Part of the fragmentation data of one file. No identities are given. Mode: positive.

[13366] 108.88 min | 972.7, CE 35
'532.0' '109' | '555.2' '108' | '628.2' '75' | '650.0' '100' | '697.2' '77' | '737.4' '129' | '741.4' '127' | '743.7' '137' | '752.5' '120' | '754.0' '157' | '769.7' '91' | '798.4' '75' | '814.8' '159' | '816.1' '356' | '816.9' '89' | '825.7' '75' | '836.7' '102' | '840.3' '80' | '844.3' '75' | '845.9' '168' | '849.8' '84' | '853.9' '96' | '857.4' '146' | '858.6' '110' | '859.6' '484' | '883.7' '87' | '896.4' '114' | '905.6' '234' | '906.6' '88' | '907.7' '228' | '910.8' '110' | '932.7' '85' | '954.9' '408' | '955.6' '572' | '957.8' '1000' | '960.3' '216'

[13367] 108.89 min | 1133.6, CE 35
'601.7' '127' | '664.8' '121' | '759.6' '121' | '779.7' '165' | '877.8' '121' | '901.7' '193' | '908.5' '170' | '915.1' '146' | '925.6' '121' | '932.6' '231' | '945.3' '165' | '948.6' '250' | '951.6' '205' | '952.7' '433' | '954.0' '136' | '959.1' '147' | '963.2' '150' | '972.3' '279' | '993.0' '190' | '999.1' '131' | '1000.8' '132' | '1010.6' '130' | '1019.7' '233' | '1043.3' '123' | '1050.0' '154' | '1054.1' '123' | '1059.5' '143' | '1064.3' '196' | '1067.3' '240' | '1069.8' '399' | '1070.7' '233' | '1115.5' '815' | '1116.9' '1000' | '1118.1' '497' | '1120.6' '646' | '1126.5' '156'

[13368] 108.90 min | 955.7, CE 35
'474.2' '45' | '481.4' '43' | '618.5' '85' | '630.1' '64' | '649.7' '47' | '686.3' '54' | '709.2' '45' | '742.2' '62' | '758.4' '53' | '760.5' '47' | '771.5' '106' | '778.2' '45' | '780.1' '62' | '789.5' '61' | '807.0' '151' | '814.8' '72' | '836.4' '81' | '866.1' '102' | '871.5' '70' | '874.2' '68' | '875.5' '48' | '879.4' '45' | '882.6' '73' | '884.8' '69' | '887.0' '91' | '887.7' '138' | '888.7' '58' | '891.5' '46' | '894.8' '157' | '936.7' '229' | '938.0' '683' | '939.2' '116' | '940.5' '1000' | '942.1' '652' | '943.1' '60' | '946.5' '75'

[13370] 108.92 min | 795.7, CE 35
'383.5' '156' | '514.3' '126' | '531.9' '109' | '539.6' '172' | '540.4' '129' | '568.5' '110' | '584.3' '291' | '589.3' '175' | '590.6' '143' | '607.1' '112' | '640.8' '206' | '648.5' '130' | '662.5' '121' | '666.2' '295' | '667.2' '114' | '675.7' '179' | '686.2' '173' | '689.0' '167' | '715.0' '416' | '717.6' '206' | '720.0' '110' | '722.2' '228' | '727.0' '131' | '731.1' '116' | '731.8' '190' | '752.6' '106' | '775.4' '451' | '777.5' '515' | '778.3' '803' | '779.4' '166' | '780.2' '1000' | '781.2' '487' | '782.3' '505' | '784.2' '187' | '785.9' '493' | '787.3' '108'

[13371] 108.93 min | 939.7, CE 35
'561.9' '279' | '565.8' '574' | '624.1' '534' | '648.1' '725' | '661.8' '441' | '680.2' '678' | '705.5' '248' | '707.5' '475' | '713.4' '266' | '726.6' '350' | '742.6' '325' | '745.0' '469' | '756.1' '393' | '762.0' '577' | '768.1' '419' | '773.4' '928' | '777.1' '390' | '779.7' '541' | '790.7' '331' | '804.4' '241' | '819.2' '740' | '822.1' '1000' | '829.6' '532' | '830.8' '347' | '849.7' '304' | '870.7' '810' | '878.1' '372' | '880.4' '483' | '913.0' '547' | '921.5' '537' | '922.7' '825' | '924.0' '542' | '925.7' '987' | '929.0' '288' | '935.1' '270' | '938.0' '623'

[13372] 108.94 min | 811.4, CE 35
'482.5' '56' | '496.3' '114' | '514.4' '43' | '552.3' '67' | '560.7' '145' | '587.7' '47' | '589.6' '48' | '590.6' '44' | '646.7' '45' | '686.6' '55' | '697.2' '56' | '702.4' '59' | '724.2' '51' | '730.7' '57' | '733.7' '53' | '739.7' '72' | '740.9' '65' | '741.6' '78' | '743.5' '91' | '748.7' '71' | '750.7' '50' | '766.1' '112' | '767.0' '80' | '790.7' '113' | '791.4' '63' | '792.0' '232' | '792.9' '312' | '793.7' '193' | '794.4' '223' | '795.3' '226' | '796.1' '1000' | '797.2' '448' | '798.1' '637' | '799.3' '312' | '799.9' '170' | '800.6' '48'

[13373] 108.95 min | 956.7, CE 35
'414.2' '175' | '454.2' '164' | '455.6' '119' | '530.1' '120' | '536.1' '141' | '541.3' '141' | '590.0' '181' | '686.3' '263' | '711.4' '170' | '723.4' '178' | '758.6' '267' | '765.3' '210' | '787.0' '543' | '800.0' '286' | '806.3' '477' | '809.2' '222' | '816.2' '249' | '823.6' '264' | '831.4' '215' | '843.4' '151' | '863.3' '195' | '868.6' '225' | '878.5' '250' | '879.4' '455' | '881.7' '165' | '884.6' '376' | '889.4' '538' | '890.1' '493' | '893.9' '281' | '898.3' '263' | '938.4' '1000' | '939.4' '450' | '941.2' '852' | '943.2' '862' | '946.5' '173' | '948.1' '120'

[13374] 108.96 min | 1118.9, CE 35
'664.5' '346' | '758.7' '243' | '779.5' '329' | '850.9' '375' | '873.6' '447' | '896.2' '276' | '951.6' '270' | '959.3' '341' | '960.7' '491' | '961.7' '332' | '962.7' '854' | '963.3' '331' | '965.6' '438' | '966.5' '558' | '967.5' '365' | '968.6' '1000' | '974.5' '289' | '991.7' '463' | '997.4' '287' | '1006.7' '467' | '1027.9' '262' | '1031.9' '249' | '1047.8' '378' | '1052.2' '480' | '1055.0' '648' | '1056.3' '290' | '1058.1' '334' | '1074.3' '408' | '1075.2' '283' | '1098.2' '284' | '1099.1' '333' | '1101.1' '258' | '1102.1' '695' | '1103.7' '987' | '1104.7' '354' | '1105.9' '584'

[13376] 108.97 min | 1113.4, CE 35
'551.3' '115' | '664.6' '196' | '758.8' '197' | '779.5' '168' | '780.5' '128' | '836.9' '373' | '837.9' '113' | '845.8' '182' | '846.6' '87' | '878.6' '230' | '879.6' '86' | '890.5' '113' | '932.6' '328' | '933.8' '174' | '934.7' '96' | '951.5' '388' | '952.3' '163' | '953.3' '319' | '954.3' '171' | '954.9' '86' | '959.3' '1000' | '960.3' '271' | '966.7' '181' | '991.7' '175' | '992.9' '104' | '999.1' '105' | '1036.6' '85' | '1045.8' '291' | '1046.7' '217' | '1048.2' '233' | '1049.1' '126' | '1050.0' '254' | '1053.2' '89' | '1092.7' '90' | '1097.2' '160' | '1099.3' '88'

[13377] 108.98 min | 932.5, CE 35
'575.4' '86' | '635.5' '93' | '665.7' '73' | '681.5' '101' | '692.7' '67' | '698.6' '133' | '731.4' '250' | '741.7' '202' | '758.8' '136' | '766.9' '98' | '767.7' '82' | '779.5' '90' | '780.7' '174' | '789.4' '185' | '796.3' '118' | '797.3' '78' | '809.5' '136' | '811.2' '113' | '816.7' '71' | '839.3' '91' | '840.1' '72' | '849.6' '97' | '853.7' '85' | '858.3' '248' | '859.2' '68' | '860.4' '253' | '863.9' '65' | '869.5' '85' | '870.4' '142' | '888.7' '298' | '913.4' '227' | '914.6' '1000' | '915.7' '615' | '917.6' '232' | '919.9' '337' | '921.3' '123'

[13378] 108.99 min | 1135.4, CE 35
'758.7' '66' | '865.3' '69' | '909.1' '61' | '932.7' '151' | '933.5' '80' | '953.6' '140' | '959.3' '156' | '960.2' '81' | '963.5' '62' | '966.3' '76' | '977.0' '67' | '978.2' '183' | '979.7' '157' | '985.2' '85' | '1002.6' '136' | '1009.2' '73' | '1017.3' '82' | '1045.7' '79' | '1046.5' '66' | '1052.4' '89' | '1063.3' '177' | '1064.1' '70' | '1065.2' '114' | '1066.4' '70' | '1067.0' '64' | '1070.8' '74' | '1071.6' '85' | '1115.2' '495' | '1116.2' '222' | '1116.8' '426' | '1117.8' '657' | '1118.8' '1000' | '1119.7' '375' | '1120.5' '477' | '1121.4' '167' | '1122.6' '417'

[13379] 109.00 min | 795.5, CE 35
'391.8' '175' | '429.0' '323' | '439.7' '292' | '501.0' '97' | '506.4' '100' | '514.1' '117' | '521.3' '106' | '547.2' '177' | '571.1' '97' | '574.7' '120' | '588.3' '120' | '590.5' '149' | '595.6' '110' | '630.1' '129' | '664.0' '107' | '665.5' '166' | '672.8' '325' | '676.4' '105' | '680.5' '122' | '684.8' '125' | '685.7' '292' | '689.4' '191' | '710.7' '377' | '714.9' '138' | '718.9' '104' | '725.5' '323' | '729.3' '300' | '733.1' '190' | '739.2' '138' | '751.2' '117' | '751.9' '361' | '777.0' '552' | '777.9' '223' | '780.4' '1000' | '781.7' '489' | '786.0' '256'

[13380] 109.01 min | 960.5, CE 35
'506.3' '80' | '523.5' '120' | '582.7' '142' | '628.1' '109' | '677.2' '119' | '710.9' '146' | '721.4' '85' | '734.2' '115' | '761.1' '541' | '762.6' '166' | '767.8' '78' | '771.8' '152' | '786.8' '74' | '790.3' '127' | '800.6' '226' | '810.6' '71' | '818.2' '73' | '821.6' '72' | '825.8' '128' | '827.9' '144' | '831.0' '87' | '835.6' '84' | '837.6' '126' | '845.4' '93' | '850.9' '115' | '886.8' '157' | '887.8' '106' | '891.8' '174' | '898.5' '305' | '919.9' '171' | '940.5' '154' | '942.7' '1000' | '944.2' '194' | '945.5' '276' | '947.2' '315' | '949.1' '176'

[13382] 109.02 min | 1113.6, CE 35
'534.4' '99' | '551.4' '103' | '664.5' '166' | '758.6' '224' | '759.6' '111' | '779.5' '194' | '780.6' '141' | '836.7' '188' | '837.5' '264' | '845.7' '187' | '878.7' '203' | '896.8' '106' | '932.7' '266' | '933.7' '151' | '951.2' '207' | '951.8' '204' | '952.4' '167' | '953.9' '395' | '959.0' '256' | '959.8' '1000' | '966.7' '156' | '967.6' '108' | '991.8' '129' | '992.8' '95' | '998.6' '103' | '999.6' '260' | '1020.7' '94' | '1036.2' '157' | '1045.9' '359' | '1046.8' '165' | '1048.1' '224' | '1049.3' '237' | '1050.3' '279' | '1053.3' '158' | '1091.2' '109' | '1097.1' '181'

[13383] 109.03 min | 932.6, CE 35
'383.2' '51' | '478.5' '54' | '497.5' '68' | '521.2' '53' | '573.3' '51' | '590.5' '96' | '686.3' '88' | '688.5' '51' | '698.5' '81' | '714.5' '155' | '724.5' '53' | '728.3' '56' | '731.6' '85' | '741.6' '196' | '758.5' '119' | '780.2' '69' | '803.5' '90' | '809.8' '102' | '815.4' '57' | '839.6' '106' | '842.4' '80' | '845.2' '74' | '851.8' '59' | '856.0' '91' | '857.9' '56' | '860.4' '63' | '861.4' '139' | '865.2' '116' | '867.4' '193' | '888.5' '310' | '913.6' '72' | '914.7' '1000' | '915.6' '590' | '916.7' '239' | '919.1' '59' | '920.3' '95'

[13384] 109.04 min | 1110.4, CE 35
'534.5' '128' | '664.6' '212' | '758.4' '125' | '775.3' '120' | '779.5' '189' | '830.2' '340' | '845.7' '194' | '878.7' '276' | '889.4' '194' | '932.7' '431' | '933.7' '154' | '943.3' '129' | '944.4' '242' | '948.2' '180' | '949.5' '246' | '951.9' '139' | '953.6' '519' | '954.8' '1000' | '959.9' '263' | '962.5' '146' | '963.8' '164' | '967.0' '275' | '991.4' '190' | '994.6' '124' | '1016.9' '270' | '1028.4' '264' | '1029.2' '130' | '1032.8' '141' | '1034.5' '275' | '1043.0' '147' | '1045.8' '362' | '1047.2' '457' | '1065.6' '116' | '1090.2' '118' | '1091.3' '127' | '1093.6' '214'

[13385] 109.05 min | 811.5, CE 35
'371.1' '35' | '425.9' '41' | '440.1' '65' | '482.4' '54' | '483.0' '36' | '487.3' '39' | '496.3' '76' | '497.0' '39' | '561.2' '177' | '589.2' '123' | '590.4' '62' | '666.7' '38' | '691.0' '53' | '698.5' '48' | '699.8' '38' | '702.3' '60' | '730.5' '37' | '734.7' '72' | '739.9' '48' | '740.8' '51' | '743.0' '48' | '744.0' '47' | '746.9' '150' | '748.8' '69' | '766.7' '51' | '767.4' '35' | '790.5' '158' | '791.4' '207' | '792.5' '296' | '793.6' '284' | '794.2' '335' | '795.4' '453' | '796.3' '1000' | '797.3' '304' | '798.1' '523' | '799.6' '295'

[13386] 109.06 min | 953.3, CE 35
'524.4' '132' | '554.3' '134' | '602.3' '245' | '621.6' '143' | '664.0' '125' | '694.5' '155' | '723.3' '200' | '724.8' '197' | '743.5' '278' | '759.0' '306' | '759.7' '137' | '761.0' '233' | '800.4' '156' | '829.1' '169' | '837.7' '1000' | '838.5' '665' | '839.4' '184' | '840.5' '162' | '845.7' '181' | '859.9' '297' | '870.5' '129' | '872.6' '182' | '877.3' '132' | '883.7' '249' | '888.2' '138' | '891.1' '203' | '892.6' '150' | '894.4' '153' | '908.6' '215' | '933.8' '911' | '934.8' '830' | '936.0' '235' | '938.3' '481' | '940.0' '285' | '943.4' '207' | '944.3' '245'

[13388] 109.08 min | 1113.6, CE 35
'551.6' '177' | '664.6' '228' | '758.6' '314' | '759.7' '147' | '779.5' '258' | '780.6' '136' | '836.8' '215' | '837.5' '254' | '845.7' '251' | '878.6' '278' | '879.8' '135' | '932.8' '408' | '933.7' '181' | '934.7' '130' | '951.2' '272' | '952.1' '420' | '953.4' '310' | '954.4' '335' | '959.3' '1000' | '960.0' '664' | '966.5' '161' | '967.2' '152' | '973.6' '117' | '991.7' '230' | '999.2' '169' | '1000.1' '135' | '1036.4' '122' | '1045.3' '127' | '1045.9' '438' | '1046.9' '236' | '1048.0' '349' | '1049.0' '122' | '1049.6' '309' | '1050.3' '281' | '1053.4' '143' | '1097.1' '251'

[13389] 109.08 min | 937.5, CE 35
'590.6' '84' | '658.6' '132' | '661.8' '77' | '664.5' '80' | '705.9' '118' | '714.8' '222' | '741.5' '85' | '758.6' '214' | '759.5' '124' | '760.7' '76' | '763.2' '65' | '780.3' '979' | '781.3' '152' | '782.3' '75' | '818.5' '66' | '819.4' '64' | '827.9' '110' | '845.6' '81' | '858.9' '68' | '861.8' '175' | '869.0' '174' | '873.2' '255' | '873.9' '88' | '875.8' '104' | '878.7' '66' | '894.1' '159' | '895.0' '182' | '917.0' '225' | '918.0' '287' | '919.4' '569' | '920.1' '1000' | '921.3' '486' | '922.1' '679' | '923.2' '406' | '924.4' '574' | '925.6' '165'

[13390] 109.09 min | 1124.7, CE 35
'758.6' '215' | '836.8' '268' | '837.6' '190' | '845.7' '165' | '878.5' '207' | '932.7' '359' | '933.6' '204' | '951.2' '191' | '952.1' '320' | '953.8' '208' | '958.9' '187' | '959.6' '844' | '972.4' '134' | '978.5' '437' | '979.7' '189' | '980.5' '155' | '991.7' '145' | '1009.0' '161' | '1010.7' '132' | '1012.0' '135' | '1045.7' '298' | '1046.8' '138' | '1054.8' '179' | '1056.8' '129' | '1060.5' '204' | '1061.5' '254' | '1103.0' '468' | '1103.7' '137' | '1104.5' '566' | '1105.6' '259' | '1106.3' '639' | '1107.0' '444' | '1108.0' '1000' | '1109.0' '406' | '1110.7' '145' | '1111.5' '679'

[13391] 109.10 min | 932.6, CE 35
'359.2' '70' | '497.3' '83' | '539.2' '75' | '721.5' '84' | '731.5' '55' | '741.5' '307' | '758.5' '203' | '759.9' '128' | '780.7' '162' | '790.0' '53' | '792.6' '117' | '796.7' '188' | '800.8' '93' | '818.5' '75' | '819.9' '84' | '845.8' '53' | '850.3' '62' | '852.1' '71' | '853.0' '140' | '858.6' '135' | '859.5' '78' | '860.7' '52' | '861.8' '152' | '864.7' '80' | '867.7' '73' | '870.4' '59' | '872.2' '77' | '873.1' '52' | '888.7' '365' | '912.9' '141' | '914.5' '1000' | '915.6' '519' | '916.7' '119' | '918.6' '113' | '919.9' '65' | '921.0' '60'

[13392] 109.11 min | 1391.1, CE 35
'664.5' '107' | '758.6' '107' | '759.6' '74' | '779.5' '116' | '780.4' '99' | '836.8' '170' | '845.7' '138' | '878.5' '196' | '932.6' '272' | '951.4' '364' | '952.2' '114' | '991.4' '79' | '1045.6' '302' | '1046.7' '83' | '1111.8' '78' | '1113.4' '76' | '1120.7' '227' | '1165.9' '82' | '1167.6' '87' | '1193.1' '179' | '1201.3' '1000' | '1202.0' '858' | '1203.0' '135' | '1224.3' '96' | '1225.1' '120' | '1258.4' '72' | '1259.5' '82' | '1265.9' '89' | '1275.4' '71' | '1312.0' '75' | '1316.3' '439' | '1321.7' '95' | '1323.2' '83' | '1325.4' '89' | '1326.5' '151' | '1375.6' '100'

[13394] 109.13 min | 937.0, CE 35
'417.4' '44' | '658.1' '70' | '711.3' '64' | '714.5' '128' | '715.3' '55' | '735.7' '49' | '758.5' '125' | '759.4' '54' | '780.2' '466' | '781.3' '69' | '784.4' '61' | '816.3' '52' | '820.1' '77' | '843.6' '47' | '850.1' '85' | '860.7' '53' | '863.0' '57' | '869.1' '46' | '871.8' '83' | '873.6' '53' | '874.4' '50' | '878.6' '80' | '892.5' '82' | '893.4' '45' | '894.3' '93' | '916.6' '206' | '917.5' '199' | '918.3' '332' | '919.2' '587' | '920.4' '272' | '921.3' '1000' | '922.1' '644' | '922.9' '113' | '923.6' '821' | '924.8' '160' | '925.6' '57'

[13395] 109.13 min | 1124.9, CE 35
'664.5' '129' | '758.6' '185' | '837.0' '278' | '845.5' '146' | '932.7' '361' | '933.7' '141' | '951.6' '328' | '952.8' '213' | '959.0' '184' | '959.7' '674' | '972.4' '139' | '977.9' '157' | '978.6' '268' | '980.0' '163' | '986.0' '161' | '991.7' '149' | '1008.9' '210' | '1033.7' '136' | '1034.9' '143' | '1045.6' '246' | '1046.6' '184' | '1051.0' '137' | '1055.1' '129' | '1057.0' '153' | '1061.0' '234' | '1061.8' '138' | '1103.4' '603' | '1104.2' '457' | '1105.2' '314' | '1106.3' '1000' | '1107.3' '258' | '1108.2' '996' | '1109.0' '245' | '1109.7' '386' | '1111.0' '158' | '1111.6' '550'

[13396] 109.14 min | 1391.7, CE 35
'664.5' '104' | '758.7' '136' | '779.8' '162' | '836.7' '85' | '837.4' '159' | '845.6' '143' | '878.7' '96' | '932.7' '244' | '933.8' '98' | '951.5' '357' | '952.2' '178' | '991.5' '143' | '1045.8' '280' | '1046.8' '93' | '1111.5' '113' | '1120.8' '255' | '1121.7' '121' | '1168.3' '97' | '1193.1' '125' | '1194.0' '90' | '1201.2' '801' | '1201.9' '1000' | '1202.6' '816' | '1224.7' '214' | '1225.6' '103' | '1251.3' '74' | '1258.6' '132' | '1259.5' '87' | '1266.0' '140' | '1275.1' '109' | '1311.8' '191' | '1316.1' '320' | '1316.8' '402' | '1321.1' '113' | '1326.6' '83' | '1375.3' '118'

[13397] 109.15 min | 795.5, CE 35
'336.1' '208' | '403.3' '101' | '417.5' '115' | '424.9' '107' | '434.0' '99' | '554.6' '324' | '569.6' '115' | '627.6' '270' | '628.8' '120' | '637.2' '109' | '638.6' '101' | '650.7' '116' | '666.2' '105' | '666.8' '103' | '677.1' '262' | '685.2' '188' | '688.7' '99' | '710.8' '177' | '711.5' '229' | '724.4' '106' | '726.7' '368' | '753.2' '251' | '762.0' '120' | '766.9' '184' | '775.1' '632' | '775.9' '277' | '776.9' '281' | '777.5' '125' | '778.3' '191' | '779.8' '1000' | '780.7' '415' | '781.5' '491' | '783.1' '329' | '785.5' '165' | '787.5' '132' | '795.2' '102'

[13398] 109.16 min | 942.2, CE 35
'298.3' '39' | '426.6' '26' | '562.5' '28' | '637.6' '51' | '665.5' '28' | '687.9' '27' | '689.2' '23' | '726.1' '39' | '737.2' '27' | '739.9' '45' | '758.2' '29' | '767.1' '24' | '768.5' '25' | '792.1' '26' | '808.8' '35' | '824.5' '29' | '827.8' '117' | '850.8' '30' | '852.3' '62' | '854.6' '59' | '856.6' '46' | '869.4' '26' | '878.5' '80' | '879.1' '54' | '879.7' '26' | '881.9' '73' | '897.8' '26' | '898.7' '32' | '922.9' '89' | '924.6' '1000' | '926.2' '247' | '927.3' '97' | '928.6' '356' | '929.4' '31' | '930.7' '26' | '933.9' '41'

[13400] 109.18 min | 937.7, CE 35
'590.5' '45' | '640.4' '47' | '658.4' '80' | '661.6' '45' | '714.8' '150' | '715.6' '55' | '758.7' '189' | '759.7' '78' | '762.4' '107' | '763.4' '44' | '780.1' '267' | '781.0' '315' | '781.8' '46' | '819.5' '52' | '845.6' '59' | '847.6' '77' | '859.2' '61' | '862.8' '55' | '863.8' '51' | '868.2' '78' | '868.9' '89' | '872.9' '95' | '873.6' '74' | '892.4' '60' | '893.4' '47' | '894.4' '108' | '916.7' '108' | '917.5' '82' | '918.7' '157' | '920.0' '1000' | '921.1' '249' | '922.0' '374' | '922.8' '265' | '924.1' '316' | '925.2' '69' | '926.1' '63'

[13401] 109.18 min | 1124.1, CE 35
'758.7' '187' | '779.5' '146' | '836.6' '220' | '837.3' '168' | '845.6' '203' | '888.7' '161' | '909.0' '183' | '932.6' '465' | '951.1' '185' | '951.8' '284' | '953.1' '387' | '954.0' '143' | '959.0' '541' | '959.9' '315' | '962.2' '141' | '972.3' '226' | '977.8' '178' | '988.3' '142' | '1008.6' '147' | '1009.6' '153' | '1034.2' '157' | '1038.9' '161' | '1045.8' '360' | '1054.3' '166' | '1055.5' '168' | '1057.5' '166' | '1059.4' '140' | '1060.2' '186' | '1061.1' '281' | '1104.2' '415' | '1105.6' '1000' | '1106.6' '805' | '1107.7' '684' | '1108.5' '592' | '1109.5' '326' | '1111.0' '668'

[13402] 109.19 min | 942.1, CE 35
'601.9' '87' | '733.4' '103' | '740.1' '110' | '758.6' '167' | '767.4' '114' | '768.9' '149' | '772.2' '144' | '780.1' '76' | '786.0' '76' | '793.5' '159' | '794.6' '85' | '797.0' '91' | '805.0' '146' | '811.5' '375' | '822.7' '85' | '825.2' '223' | '827.7' '240' | '828.6' '120' | '829.6' '90' | '852.5' '81' | '854.0' '137' | '856.8' '168' | '860.0' '78' | '867.9' '104' | '869.1' '96' | '871.6' '81' | '875.0' '99' | '876.0' '184' | '882.9' '75' | '900.1' '84' | '923.5' '219' | '924.4' '1000' | '926.1' '496' | '928.3' '487' | '929.3' '234' | '930.4' '165'

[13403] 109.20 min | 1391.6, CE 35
'664.5' '62' | '758.6' '68' | '779.5' '73' | '837.0' '145' | '845.7' '71' | '878.5' '73' | '932.7' '125' | '933.7' '53' | '951.4' '265' | '952.3' '69' | '991.8' '69' | '1045.8' '146' | '1046.8' '46' | '1111.1' '45' | '1120.6' '137' | '1121.8' '75' | '1167.9' '42' | '1192.6' '78' | '1193.6' '68' | '1201.3' '368' | '1202.0' '1000' | '1203.2' '163' | '1215.7' '41' | '1224.6' '85' | '1251.3' '87' | '1252.3' '46' | '1259.2' '60' | '1266.6' '52' | '1275.1' '45' | '1277.9' '50' | '1311.9' '48' | '1312.7' '62' | '1316.3' '271' | '1317.3' '47' | '1326.0' '136' | '1372.5' '44'

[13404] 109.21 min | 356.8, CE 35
'220.1' '51' | '244.0' '58' | '266.1' '77' | '267.2' '46' | '268.0' '317' | '269.0' '128' | '270.0' '161' | '278.1' '126' | '281.0' '49' | '282.1' '87' | '283.1' '69' | '283.9' '74' | '285.0' '511' | '286.1' '1000' | '287.0' '349' | '292.2' '55' | '293.3' '44' | '294.2' '53' | '296.2' '708' | '298.2' '50' | '300.2' '84' | '311.6' '84' | '312.3' '51' | '313.1' '77' | '314.1' '86' | '315.2' '141' | '317.9' '52' | '318.8' '45' | '329.0' '78' | '331.7' '63' | '332.7' '89' | '338.2' '592' | '339.3' '126' | '340.2' '57' | '347.6' '50' | '357.0' '112'

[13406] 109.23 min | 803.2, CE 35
'425.9' '95' | '439.8' '78' | '440.9' '56' | '482.5' '94' | '496.5' '166' | '546.8' '55' | '560.9' '226' | '561.7' '59' | '589.5' '96' | '590.5' '61' | '646.5' '118' | '649.4' '66' | '688.7' '70' | '711.1' '296' | '714.6' '62' | '715.4' '130' | '725.9' '58' | '730.2' '85' | '732.9' '62' | '737.7' '66' | '738.8' '156' | '739.6' '58' | '740.5' '206' | '741.7' '61' | '743.0' '91' | '758.3' '234' | '759.8' '85' | '783.3' '459' | '784.6' '554' | '785.4' '328' | '786.3' '317' | '787.6' '1000' | '788.5' '448' | '789.6' '578' | '790.4' '553' | '791.3' '228'

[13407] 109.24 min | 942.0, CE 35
'551.6' '113' | '662.6' '156' | '683.4' '142' | '733.2' '139' | '758.5' '391' | '762.1' '250' | '778.4' '204' | '779.0' '171' | '780.0' '437' | '781.4' '210' | '783.4' '148' | '793.5' '267' | '794.7' '361' | '799.8' '169' | '811.5' '254' | '820.8' '223' | '825.1' '115' | '826.4' '255' | '827.7' '457' | '855.1' '137' | '868.0' '288' | '870.4' '453' | '874.6' '242' | '876.4' '193' | '882.3' '319' | '897.6' '276' | '898.6' '159' | '912.5' '113' | '923.5' '295' | '924.5' '1000' | '925.3' '393' | '926.2' '233' | '927.1' '508' | '928.2' '958' | '929.0' '284' | '942.1' '121'

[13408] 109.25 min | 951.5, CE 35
'343.2' '27' | '474.2' '37' | '569.4' '27' | '570.3' '38' | '587.4' '28' | '602.1' '67' | '628.7' '34' | '656.4' '40' | '658.0' '116' | '683.5' '41' | '714.8' '127' | '740.5' '55' | '741.7' '27' | '743.7' '46' | '758.6' '234' | '768.2' '29' | '780.5' '94' | '804.1' '31' | '827.4' '39' | '828.5' '113' | '829.6' '45' | '836.9' '1000' | '837.8' '89' | '845.6' '87' | '857.8' '74' | '888.1' '29' | '931.3' '53' | '932.6' '320' | '933.5' '526' | '934.8' '90' | '936.0' '79' | '937.3' '105' | '938.5' '36' | '939.4' '36' | '941.9' '57' | '942.9' '28'

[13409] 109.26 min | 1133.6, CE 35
'521.4' '176' | '760.8' '206' | '785.5' '156' | '837.2' '163' | '845.6' '270' | '908.1' '232' | '922.9' '219' | '932.9' '227' | '933.8' '250' | '944.2' '155' | '949.6' '248' | '952.0' '413' | '959.7' '385' | '973.2' '326' | '977.1' '260' | '978.9' '167' | '988.7' '197' | '991.4' '310' | '992.8' '406' | '1017.1' '192' | '1019.8' '351' | '1039.8' '505' | '1044.4' '332' | '1045.3' '209' | '1061.6' '260' | '1064.3' '472' | '1066.2' '257' | '1070.5' '640' | '1071.8' '443' | '1072.5' '195' | '1073.4' '189' | '1113.9' '469' | '1115.4' '589' | '1117.5' '904' | '1118.3' '1000' | '1120.8' '576'

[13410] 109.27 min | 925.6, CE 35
'380.9' '131' | '497.7' '187' | '590.2' '242' | '591.1' '177' | '645.6' '157' | '647.4' '150' | '707.9' '137' | '714.9' '504' | '750.2' '130' | '758.4' '152' | '759.3' '134' | '760.6' '177' | '767.1' '202' | '772.0' '423' | '776.5' '134' | '779.6' '145' | '780.7' '1000' | '781.7' '270' | '804.4' '281' | '813.4' '284' | '819.5' '148' | '837.1' '329' | '838.2' '227' | '840.7' '125' | '845.5' '218' | '850.5' '136' | '854.5' '311' | '860.2' '261' | '861.5' '131' | '862.5' '520' | '864.5' '144' | '904.9' '137' | '905.9' '312' | '912.3' '172' | '913.3' '304' | '914.4' '291'

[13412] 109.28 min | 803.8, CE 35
'380.0' '125' | '390.4' '66' | '425.6' '107' | '440.1' '91' | '482.5' '72' | '487.6' '117' | '496.3' '112' | '497.1' '84' | '547.0' '100' | '561.1' '343' | '589.4' '116' | '590.3' '98' | '649.4' '73' | '658.1' '101' | '710.9' '138' | '711.6' '103' | '714.8' '265' | '726.7' '69' | '733.4' '80' | '734.6' '65' | '737.4' '110' | '740.6' '181' | '741.9' '91' | '758.1' '127' | '758.8' '192' | '759.8' '72' | '783.2' '256' | '784.3' '331' | '785.2' '217' | '786.2' '938' | '787.7' '544' | '788.5' '1000' | '789.3' '365' | '790.3' '898' | '791.3' '161' | '792.1' '102'

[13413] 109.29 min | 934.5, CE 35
'591.5' '190' | '601.9' '201' | '647.5' '200' | '671.7' '262' | '715.6' '209' | '725.2' '270' | '731.2' '184' | '758.5' '363' | '767.5' '240' | '772.2' '214' | '773.3' '287' | '775.6' '217' | '777.0' '192' | '780.0' '483' | '780.8' '560' | '795.8' '196' | '800.3' '333' | '806.0' '220' | '848.9' '252' | '861.8' '240' | '863.4' '375' | '868.7' '331' | '869.6' '362' | '873.6' '198' | '890.7' '215' | '914.8' '518' | '915.8' '651' | '916.7' '1000' | '917.7' '578' | '918.7' '829' | '919.7' '223' | '921.1' '867' | '921.9' '242' | '922.9' '203' | '923.9' '333' | '924.7' '199'
